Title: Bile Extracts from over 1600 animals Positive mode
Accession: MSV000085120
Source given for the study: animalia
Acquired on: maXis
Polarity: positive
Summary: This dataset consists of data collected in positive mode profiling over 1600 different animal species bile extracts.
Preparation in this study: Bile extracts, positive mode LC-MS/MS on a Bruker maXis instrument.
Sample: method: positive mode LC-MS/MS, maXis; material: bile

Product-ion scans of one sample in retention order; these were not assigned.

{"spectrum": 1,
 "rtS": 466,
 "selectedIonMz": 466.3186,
 "data": [[466.318, 100], [177.094, 1], [464.338, 1], [463.314, 1], [463.342, 1], [445.360, 1]]}

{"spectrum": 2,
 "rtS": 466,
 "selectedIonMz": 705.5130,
 "data": [[705.512, 100], [184.075, 31], [393.295, 6], [703.452, 4], [381.290, 3], [394.307, 2], [185.080, 2], [393.199, 1]]}

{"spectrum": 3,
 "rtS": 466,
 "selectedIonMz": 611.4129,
 "data": [[611.413, 100], [299.147, 12], [609.400, 9], [355.172, 3], [313.268, 2], [608.403, 2], [297.135, 2], [609.327, 2], [355.124, 2], [300.150, 2], [356.179, 2], [259.118, 1], [184.073, 1], [299.071, 1], [301.144, 1], [313.244, 1], [298.125, 1], [211.147, 1]]}

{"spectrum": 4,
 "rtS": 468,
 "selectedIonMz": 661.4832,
 "data": [[661.484, 100], [184.075, 34], [381.296, 19], [659.425, 5], [185.079, 3], [382.299, 3], [658.458, 2], [301.140, 2], [295.154, 2], [381.187, 2]]}

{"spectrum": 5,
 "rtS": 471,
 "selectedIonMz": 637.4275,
 "data": [[637.425, 100], [635.412, 7], [299.146, 6], [355.172, 4], [184.075, 2], [300.153, 2], [634.449, 1], [343.177, 1], [264.275, 1], [135.078, 1], [339.293, 1], [95.090, 1], [275.207, 1], [356.174, 1], [379.217, 1], [396.221, 1]]}

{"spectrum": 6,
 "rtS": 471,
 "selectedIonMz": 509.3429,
 "data": [[509.347, 100], [507.350, 38], [256.263, 17], [225.108, 16], [285.250, 11], [184.075, 9], [245.045, 8], [205.123, 7], [211.099, 7], [210.076, 7], [391.292, 6], [171.099, 5], [135.119, 5], [506.361, 5], [179.075, 5], [507.212, 5], [506.282, 5], [283.262, 4]]}

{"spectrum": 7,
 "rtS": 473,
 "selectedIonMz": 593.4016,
 "data": [[299.145, 100], [391.280, 40], [593.393, 26], [300.149, 18], [591.379, 11], [392.280, 10], [225.113, 8]]}

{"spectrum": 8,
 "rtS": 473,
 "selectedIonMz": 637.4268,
 "data": [[637.428, 100], [635.428, 21], [299.145, 15], [184.072, 14], [635.354, 8], [264.274, 7], [95.090, 4], [185.072, 4], [567.379, 4], [309.269, 3], [355.175, 3], [133.103, 3], [226.952, 3], [343.160, 3], [495.336, 3], [343.183, 3], [409.253, 3], [149.136, 3]]}

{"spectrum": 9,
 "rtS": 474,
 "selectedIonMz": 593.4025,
 "data": [[299.145, 100], [593.397, 49], [391.282, 44], [300.151, 22], [591.390, 18], [225.114, 7], [253.107, 7], [255.128, 6], [184.077, 5], [297.124, 5], [392.296, 4]]}

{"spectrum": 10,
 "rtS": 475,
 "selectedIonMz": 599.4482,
 "data": [[599.447, 100], [597.393, 8], [559.400, 4], [596.406, 4], [597.349, 4], [563.410, 2], [298.168, 2], [236.862, 2], [184.069, 2], [259.162, 2], [186.107, 2], [409.218, 2], [535.346, 2], [331.252, 2], [95.075, 2], [167.109, 2], [245.140, 2], [249.185, 2]]}

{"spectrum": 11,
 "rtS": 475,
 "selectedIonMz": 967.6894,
 "data": [[967.692, 100], [964.659, 2], [963.663, 1], [965.662, 1], [184.072, 1]]}

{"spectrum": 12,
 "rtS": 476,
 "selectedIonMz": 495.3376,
 "data": [[495.338, 100], [493.349, 10], [184.071, 2], [493.278, 2], [104.107, 1], [492.337, 1]]}

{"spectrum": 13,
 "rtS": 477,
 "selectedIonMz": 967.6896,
 "data": [[967.691, 100]]}

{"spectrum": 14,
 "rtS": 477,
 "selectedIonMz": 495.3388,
 "data": [[495.338, 100], [493.349, 1], [184.074, 1]]}

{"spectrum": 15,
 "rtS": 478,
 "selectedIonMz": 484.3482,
 "data": [[173.156, 100], [115.116, 36], [387.271, 35], [429.284, 33], [371.223, 32], [311.214, 32], [481.348, 30], [445.312, 27], [313.273, 23], [427.302, 23], [369.264, 23], [117.091, 18], [313.197, 16], [372.248, 15], [173.118, 14], [109.100, 14], [231.195, 13], [370.257, 12]]}

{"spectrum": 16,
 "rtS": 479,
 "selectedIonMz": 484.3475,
 "data": [[173.156, 100], [481.342, 43], [371.244, 33], [369.263, 31], [117.093, 30], [429.279, 28], [311.220, 25], [387.272, 24], [482.353, 24], [115.106, 23], [231.192, 17], [371.193, 17], [427.303, 17], [445.300, 16], [313.192, 16], [313.268, 12], [484.342, 12], [174.158, 12]]}

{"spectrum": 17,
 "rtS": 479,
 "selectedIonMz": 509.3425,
 "data": [[507.364, 100], [509.346, 96], [391.282, 75], [392.284, 23], [197.080, 9], [256.257, 7], [253.092, 6], [313.268, 4]]}

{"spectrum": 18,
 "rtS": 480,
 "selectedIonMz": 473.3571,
 "data": [[181.089, 100], [157.123, 80], [471.349, 64], [471.325, 60], [217.140, 48], [175.143, 40], [283.265, 37], [471.284, 37], [470.292, 36], [200.950, 35], [429.295, 34], [181.064, 32], [183.064, 32], [184.072, 32], [225.107, 31], [291.214, 31], [444.298, 30], [210.118, 29]]}

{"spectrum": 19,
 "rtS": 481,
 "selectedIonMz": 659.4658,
 "data": [[659.467, 100], [657.437, 13], [184.073, 13], [656.464, 4], [657.342, 4], [351.226, 3], [621.418, 3], [264.270, 3], [367.180, 3], [331.183, 2], [656.407, 2], [109.100, 2], [377.207, 2], [405.219, 2], [347.176, 2], [349.269, 2], [227.131, 2], [643.475, 2]]}

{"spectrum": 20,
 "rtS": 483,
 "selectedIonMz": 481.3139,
 "data": [[481.318, 100], [479.333, 32], [211.096, 10], [369.271, 7], [311.303, 6], [439.330, 6], [267.157, 6], [135.105, 5], [183.064, 5], [427.290, 5], [478.350, 5], [147.074, 5], [429.284, 5], [199.097, 5], [371.211, 4], [479.212, 4], [189.098, 4], [331.215, 4]]}

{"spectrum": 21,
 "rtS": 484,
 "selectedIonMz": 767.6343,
 "data": [[395.312, 100], [396.314, 26], [184.075, 11]]}

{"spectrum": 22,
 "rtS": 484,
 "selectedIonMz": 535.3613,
 "data": [[535.366, 100], [533.369, 33], [197.079, 15], [533.284, 11], [532.350, 7], [265.255, 7], [195.098, 6], [501.358, 5], [333.250, 5], [283.245, 5], [253.114, 5], [340.271, 5], [149.137, 4], [281.138, 4], [217.195, 4], [121.113, 4], [319.222, 4], [227.106, 4]]}

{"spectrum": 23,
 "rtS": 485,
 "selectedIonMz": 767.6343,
 "data": [[395.311, 100], [396.315, 23], [184.074, 15]]}

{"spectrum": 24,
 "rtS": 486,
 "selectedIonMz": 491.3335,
 "data": [[197.079, 100], [225.110, 37], [198.085, 5], [195.104, 4]]}

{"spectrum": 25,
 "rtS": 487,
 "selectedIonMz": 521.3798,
 "data": [[521.379, 100], [519.363, 21], [211.095, 14], [209.117, 12], [313.276, 8], [377.253, 7], [389.249, 5], [225.101, 4], [518.352, 4], [184.086, 3], [459.245, 3], [184.064, 3], [267.114, 3], [227.138, 3], [518.381, 3], [519.300, 3], [447.292, 3], [371.246, 2]]}

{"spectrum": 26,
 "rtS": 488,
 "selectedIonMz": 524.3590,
 "data": [[524.359, 100], [521.378, 1], [522.383, 1]]}

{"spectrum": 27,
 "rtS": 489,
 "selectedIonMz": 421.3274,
 "data": [[421.328, 100], [419.308, 10], [312.295, 3]]}

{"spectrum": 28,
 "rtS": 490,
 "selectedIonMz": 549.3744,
 "data": [[549.374, 100], [211.093, 13], [547.383, 5], [339.288, 5], [267.110, 3], [212.099, 2], [209.113, 2], [255.120, 1], [209.078, 1], [121.102, 1], [546.383, 1], [163.115, 1], [546.412, 1], [295.229, 1], [251.123, 1], [256.117, 1], [293.135, 1], [225.111, 1]]}

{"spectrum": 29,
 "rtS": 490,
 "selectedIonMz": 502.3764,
 "data": [[499.380, 100], [500.378, 75], [211.095, 35], [117.094, 32], [483.395, 18], [225.110, 18], [313.273, 16], [485.367, 15], [209.083, 14], [341.296, 11], [173.105, 11], [309.283, 11], [485.336, 10], [252.872, 10], [190.112, 10], [245.145, 9], [101.054, 9], [138.136, 9]]}

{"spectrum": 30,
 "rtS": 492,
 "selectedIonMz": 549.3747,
 "data": [[549.374, 100], [547.396, 24], [211.095, 19], [209.117, 7], [267.117, 7], [339.295, 3], [546.381, 3], [210.116, 2], [339.258, 2], [212.095, 2], [239.132, 2], [361.270, 2], [149.136, 2], [121.106, 1], [277.214, 1], [189.165, 1], [289.216, 1], [123.115, 1]]}

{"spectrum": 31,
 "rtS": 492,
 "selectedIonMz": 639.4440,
 "data": [[639.444, 100], [637.430, 14], [299.143, 11], [355.172, 4], [301.142, 3], [636.451, 3], [264.268, 2], [356.177, 2], [140.070, 1], [300.141, 1], [574.355, 1], [637.262, 1], [184.079, 1], [333.248, 1], [299.083, 1], [302.162, 1], [355.100, 1], [522.371, 1]]}

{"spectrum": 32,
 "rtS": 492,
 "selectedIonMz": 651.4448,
 "data": [[651.444, 100], [649.436, 25], [648.486, 9], [184.072, 8], [317.203, 3], [355.153, 3], [533.345, 3], [321.239, 3], [337.254, 3], [619.431, 3], [246.148, 2], [264.073, 2], [535.358, 2], [648.409, 2], [339.171, 2], [264.272, 2], [279.122, 2], [319.216, 2]]}

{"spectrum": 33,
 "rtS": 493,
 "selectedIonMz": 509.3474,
 "data": [[509.344, 100], [507.355, 50], [211.097, 16], [211.074, 10], [506.355, 10], [225.103, 9], [212.102, 8], [226.109, 7], [256.262, 7], [391.269, 7], [283.258, 6], [313.272, 5], [439.350, 4], [150.134, 4], [215.132, 4], [248.181, 4], [101.077, 4], [284.278, 4]]}

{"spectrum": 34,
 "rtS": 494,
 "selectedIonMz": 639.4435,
 "data": [[639.443, 100], [637.438, 40], [301.147, 19], [299.144, 17], [355.166, 7], [264.257, 6], [123.119, 6], [367.172, 5], [636.457, 5], [343.113, 5], [636.392, 5], [357.211, 4], [302.144, 4], [635.400, 4], [637.333, 4], [117.097, 3], [147.995, 3], [112.110, 3]]}

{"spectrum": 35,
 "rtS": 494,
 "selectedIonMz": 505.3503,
 "data": [[211.095, 100], [505.349, 20], [225.108, 12], [212.101, 11], [239.125, 7]]}

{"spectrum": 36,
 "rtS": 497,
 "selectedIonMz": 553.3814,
 "data": [[553.381, 100], [551.388, 5], [550.379, 4], [551.309, 1]]}

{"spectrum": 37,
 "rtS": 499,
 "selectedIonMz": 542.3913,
 "data": [[271.265, 100], [173.156, 97], [339.288, 84], [259.153, 43], [523.401, 32], [115.113, 32], [125.098, 28], [311.222, 27], [203.127, 26], [371.243, 26], [227.131, 25], [231.197, 23], [369.258, 22], [200.955, 22], [117.095, 22], [272.272, 20], [429.273, 17], [189.116, 16]]}

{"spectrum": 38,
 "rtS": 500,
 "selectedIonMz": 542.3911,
 "data": [[173.155, 100], [115.113, 51], [271.264, 46], [339.288, 38], [117.094, 32], [371.242, 28], [203.127, 24], [259.150, 22], [231.198, 22], [429.287, 22], [125.098, 22], [369.263, 21], [387.267, 19], [200.950, 18], [311.221, 17], [272.270, 15], [487.324, 15], [427.309, 14]]}

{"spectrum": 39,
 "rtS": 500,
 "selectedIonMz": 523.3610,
 "data": [[523.359, 100], [521.374, 21], [184.079, 6], [521.290, 4], [520.374, 4], [203.130, 2], [125.098, 2], [227.125, 2], [107.089, 2], [191.143, 2], [309.277, 2], [115.083, 2], [144.049, 2], [506.253, 2], [181.106, 1], [199.115, 1], [267.160, 1], [452.326, 1]]}

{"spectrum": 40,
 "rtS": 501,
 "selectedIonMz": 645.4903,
 "data": [[645.489, 100], [643.449, 12], [351.181, 4], [363.202, 4], [642.462, 4], [393.264, 4], [337.238, 3], [367.216, 3], [353.230, 2], [347.291, 2], [184.072, 2], [377.274, 2], [313.280, 2], [365.227, 2], [363.174, 2], [139.075, 2], [307.148, 2], [185.104, 2]]}

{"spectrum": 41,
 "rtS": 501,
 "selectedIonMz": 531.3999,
 "data": [[531.402, 100], [529.399, 43], [391.288, 36], [529.348, 28], [200.952, 27], [195.102, 27], [239.129, 22], [115.077, 18], [159.145, 15], [239.097, 14], [265.130, 13], [377.247, 12], [173.161, 12], [184.072, 11], [190.925, 11], [118.100, 10], [157.110, 10], [175.114, 10]]}

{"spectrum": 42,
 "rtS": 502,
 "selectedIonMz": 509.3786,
 "data": [[509.379, 100], [507.360, 7], [253.136, 1], [506.387, 1], [255.154, 1], [109.105, 1], [506.303, 1], [115.076, 1], [239.125, 1], [256.265, 1], [211.095, 1], [212.107, 1], [392.276, 1], [305.185, 1], [237.106, 1], [256.230, 1], [283.263, 1], [107.085, 1]]}

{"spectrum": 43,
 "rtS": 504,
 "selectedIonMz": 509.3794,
 "data": [[509.379, 100], [507.361, 32], [255.152, 10], [239.119, 9], [225.100, 6], [283.261, 5], [507.274, 5], [309.237, 5], [137.140, 4], [97.094, 4], [391.278, 4], [226.104, 4], [299.220, 4], [121.099, 4], [307.165, 4], [141.125, 3], [507.528, 3]]}

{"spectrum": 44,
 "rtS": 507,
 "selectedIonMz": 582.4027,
 "data": [[582.402, 100], [580.405, 1], [579.419, 1], [580.376, 1], [579.370, 1]]}

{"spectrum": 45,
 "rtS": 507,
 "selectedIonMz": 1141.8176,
 "data": [[1141.818, 100], [1137.799, 1], [1138.764, 1]]}

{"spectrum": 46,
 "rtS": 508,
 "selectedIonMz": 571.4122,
 "data": [[173.155, 100], [115.113, 36], [311.220, 30], [371.242, 28], [231.196, 28], [429.279, 24], [117.094, 17], [369.267, 16], [487.320, 15], [445.319, 12], [571.419, 12], [387.264, 12], [174.156, 11], [503.344, 11], [430.284, 10], [427.312, 9], [488.309, 8], [569.416, 8]]}

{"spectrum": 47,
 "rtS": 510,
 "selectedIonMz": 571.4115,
 "data": [[173.155, 100], [115.113, 28], [117.095, 22], [429.286, 19], [369.260, 16], [231.197, 14], [371.243, 13], [387.269, 12], [445.319, 10], [311.222, 9], [485.348, 8], [503.351, 8], [543.385, 8], [427.309, 8], [174.162, 7], [313.202, 7], [487.320, 6], [569.401, 6]]}

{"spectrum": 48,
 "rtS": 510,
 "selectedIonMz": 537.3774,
 "data": [[537.382, 100], [535.391, 55], [255.160, 8], [256.265, 4], [534.382, 4], [200.952, 4], [367.285, 4], [239.125, 4], [311.293, 3], [534.335, 3], [240.123, 2], [282.277, 2], [391.295, 2]]}

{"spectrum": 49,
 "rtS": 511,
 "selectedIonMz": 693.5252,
 "data": [[693.523, 100], [691.511, 42], [184.074, 23], [381.259, 13], [437.293, 8], [690.510, 8], [409.254, 5], [659.457, 4], [185.078, 4], [690.446, 3], [438.283, 3], [382.247, 3], [148.009, 3], [397.260, 3], [437.213, 3], [691.322, 3], [385.240, 3], [507.373, 2]]}

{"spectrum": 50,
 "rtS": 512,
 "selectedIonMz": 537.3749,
 "data": [[537.380, 100], [535.400, 57], [256.273, 8], [200.956, 7], [253.141, 6], [256.152, 5], [255.156, 4], [311.297, 4], [534.411, 4], [239.127, 4], [151.120, 4], [284.304, 4], [269.148, 3], [216.937, 3], [215.112, 3], [240.138, 3], [177.123, 3], [256.239, 3]]}

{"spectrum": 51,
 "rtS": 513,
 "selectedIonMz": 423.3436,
 "data": [[423.345, 100], [421.339, 5], [104.067, 4], [421.232, 4], [184.078, 4], [158.971, 4]]}

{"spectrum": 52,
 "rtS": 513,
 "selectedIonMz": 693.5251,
 "data": [[693.527, 100], [691.509, 41], [184.077, 21], [690.491, 13], [381.258, 13], [437.287, 11], [351.249, 5], [397.261, 4], [409.259, 3], [313.282, 3], [425.293, 3], [690.433, 3], [690.392, 3], [438.284, 3], [148.005, 3], [185.077, 3], [323.199, 3], [382.254, 2]]}

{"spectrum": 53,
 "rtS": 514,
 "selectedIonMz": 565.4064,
 "data": [[565.403, 100], [563.391, 93], [253.142, 16], [226.947, 16], [225.112, 13], [309.166, 10], [158.967, 9], [562.406, 7], [281.133, 6], [313.282, 6], [312.311, 4], [563.274, 4]]}

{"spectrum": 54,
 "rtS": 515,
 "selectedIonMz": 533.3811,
 "data": [[239.126, 100], [225.111, 28], [211.094, 12], [240.128, 9], [241.136, 7], [284.270, 5]]}

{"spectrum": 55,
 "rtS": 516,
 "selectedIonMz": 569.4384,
 "data": [[569.437, 100], [313.198, 7], [567.420, 4], [255.159, 3], [173.158, 3], [226.954, 3], [566.391, 2], [369.251, 2], [312.327, 2], [284.265, 2], [311.294, 2], [339.289, 2], [284.299, 2], [445.318, 2], [252.878, 1], [314.199, 1], [567.288, 1], [283.264, 1]]}

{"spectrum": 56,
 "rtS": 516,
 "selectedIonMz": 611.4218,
 "data": [[611.423, 100], [609.427, 1], [200.954, 1]]}

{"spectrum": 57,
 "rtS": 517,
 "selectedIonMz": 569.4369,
 "data": [[569.435, 100], [566.408, 32], [567.417, 25], [313.193, 11], [226.954, 10], [158.966, 10], [225.112, 8], [311.282, 5], [284.306, 5], [566.323, 4], [342.296, 4], [312.315, 4], [173.146, 3], [225.083, 3], [314.197, 3], [343.325, 3], [317.228, 2], [567.278, 2]]}

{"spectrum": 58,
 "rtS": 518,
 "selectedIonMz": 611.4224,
 "data": [[611.423, 100]]}

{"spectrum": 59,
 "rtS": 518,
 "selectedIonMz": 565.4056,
 "data": [[565.406, 100], [225.111, 17], [563.396, 7], [281.137, 6], [341.305, 5], [226.952, 2], [226.116, 2], [342.308, 1], [563.309, 1], [259.148, 1], [284.301, 1], [281.091, 1], [203.132, 1], [282.122, 1]]}

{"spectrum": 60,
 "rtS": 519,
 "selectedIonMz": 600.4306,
 "data": [[173.154, 100], [115.113, 37], [371.238, 27], [231.198, 26], [429.278, 22], [311.217, 19], [597.461, 18], [387.274, 17], [174.159, 17], [117.093, 17], [369.257, 16], [487.326, 15], [349.240, 14], [427.305, 11], [445.310, 11], [543.384, 11], [597.592, 10], [233.176, 10]]}

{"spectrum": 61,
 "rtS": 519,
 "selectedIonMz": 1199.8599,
 "data": [[1199.861, 100], [1197.775, 1], [1197.837, 1]]}

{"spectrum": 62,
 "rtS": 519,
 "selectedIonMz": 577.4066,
 "data": [[577.406, 100], [575.418, 2], [575.365, 1], [295.148, 1]]}

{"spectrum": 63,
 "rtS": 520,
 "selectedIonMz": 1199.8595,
 "data": [[1199.861, 100], [1197.850, 2], [1197.788, 1], [780.562, 1], [830.576, 1], [1196.681, 1], [577.392, 1], [691.464, 1], [565.417, 1]]}

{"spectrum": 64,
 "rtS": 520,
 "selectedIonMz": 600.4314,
 "data": [[173.156, 100], [115.114, 36], [429.283, 26], [231.195, 24], [117.093, 18], [174.156, 17], [369.264, 16], [311.215, 15], [371.241, 15], [597.460, 14], [487.320, 13], [427.304, 12], [349.234, 11], [313.206, 10], [387.272, 9], [503.350, 9], [445.315, 9], [430.291, 8]]}

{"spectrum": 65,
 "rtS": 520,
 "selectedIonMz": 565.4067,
 "data": [[565.408, 100], [225.108, 24], [563.384, 16], [226.953, 5], [563.314, 4], [281.138, 4], [341.300, 3], [311.297, 3], [158.966, 3], [226.884, 2], [158.950, 2], [563.273, 2], [281.102, 2], [203.131, 2], [282.156, 2], [125.099, 2], [497.332, 2], [562.405, 2]]}

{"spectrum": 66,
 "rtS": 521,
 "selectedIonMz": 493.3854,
 "data": [[493.387, 100], [491.382, 4], [491.270, 2], [491.353, 2], [184.894, 2], [491.433, 1], [209.096, 1], [452.332, 1]]}

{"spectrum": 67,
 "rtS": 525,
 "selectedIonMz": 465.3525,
 "data": [[465.353, 100], [139.083, 7], [463.310, 5], [140.075, 4], [121.102, 4]]}

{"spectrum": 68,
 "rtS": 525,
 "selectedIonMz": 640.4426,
 "data": [[640.442, 100], [637.480, 5], [638.438, 4], [637.433, 4], [301.139, 2], [200.952, 1], [638.927, 1], [638.344, 1], [638.597, 1], [603.406, 1], [173.153, 1], [571.379, 1], [636.449, 1], [637.313, 1]]}

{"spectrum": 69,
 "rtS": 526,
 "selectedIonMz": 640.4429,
 "data": [[640.443, 100], [637.448, 1], [638.437, 1]]}

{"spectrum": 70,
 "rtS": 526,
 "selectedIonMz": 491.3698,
 "data": [[491.368, 100], [235.131, 3], [182.906, 3], [489.397, 2], [284.810, 2], [161.104, 2], [471.183, 2]]}

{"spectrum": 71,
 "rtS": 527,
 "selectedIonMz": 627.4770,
 "data": [[627.479, 100], [173.155, 29], [625.450, 12], [311.218, 11], [369.262, 11], [349.234, 10], [371.241, 9], [115.112, 9], [347.213, 8], [429.283, 7], [231.195, 7], [335.217, 7], [351.246, 7], [427.294, 6], [313.201, 6], [485.349, 6], [387.271, 5], [117.092, 5]]}

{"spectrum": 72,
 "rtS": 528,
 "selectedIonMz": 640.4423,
 "data": [[640.444, 100], [639.435, 1], [639.934, 1]]}

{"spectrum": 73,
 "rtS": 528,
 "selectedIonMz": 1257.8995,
 "data": [[1257.907, 100], [780.558, 4], [226.955, 3], [780.509, 3], [781.551, 2], [882.551, 1], [806.574, 1], [675.513, 1], [780.189, 1], [677.543, 1], [1255.844, 1], [782.503, 1], [255.214, 1], [783.492, 1], [804.531, 1], [1254.855, 1], [430.919, 1], [465.335, 1]]}

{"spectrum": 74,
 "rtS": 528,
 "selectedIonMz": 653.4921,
 "data": [[653.493, 100], [651.488, 11], [371.239, 4], [650.507, 3], [650.434, 2], [313.185, 2], [395.269, 1], [372.234, 1], [200.950, 1], [339.282, 1], [244.983, 1], [393.252, 1], [339.255, 1], [615.397, 1], [242.941, 1], [650.382, 1], [373.238, 1], [252.883, 1]]}
